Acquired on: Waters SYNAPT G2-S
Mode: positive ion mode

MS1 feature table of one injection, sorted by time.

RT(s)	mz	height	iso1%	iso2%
1072	125.0714	1.6e3	-	-
1072	277.1903	1.0e3	-	-
1072	239.1490	8.8e2	-	-
1072	652.4095	7.1e2	-	-
1072	227.2005	7.0e2	-	-
1072	428.3712	5.7e2	-	-
1072	427.3827	5.0e2	-	-
1072	184.0736	3.8e2	-	-
1076	327.2010	1.6e3	-	-
1076	763.2278	1.2e3	76	-
1076	537.4851	1.1e3	-	-
1076	824.7701	1.1e3	-	-
1076	689.2082	7.7e2	-	-
1076	417.0375	7.2e2	-	-
1076	520.1394	6.9e2	-	-
1076	429.2397	6.7e2	-	-
1076	839.6275	6.2e2	-	-
1076	439.1930	5.8e2	-	-
1076	221.1384	4.7e2	-	-
1076	314.2827	4.7e2	-	-
1076	552.6265	4.3e2	-	-
1080	237.1966	1.4e3	-	-
1080	170.1370	9.0e2	-	-
1080	432.2796	8.2e2	-	-
1080	459.2805	6.9e2	-	-
1080	318.2798	5.9e2	-	-
1080	503.3032	5.5e2	-	-
1080	697.6500	5.4e2	-	-
1080	703.5039	5.0e2	-	-
1080	445.2622	4.6e2	-	-
1080	496.4200	4.6e2	-	-
1080	358.0669	4.5e2	-	-
1080	400.2522	4.4e2	-	-
1080	644.4844	3.6e2	-	-
1080	457.3029	3.5e2	-	-
1084	613.1813	4.4e3	-	-
1084	831.6831	1.0e3	-	-
1084	751.5227	7.4e2	-	-
1084	640.5843	7.2e2	-	-
1084	468.3874	6.1e2	-	-
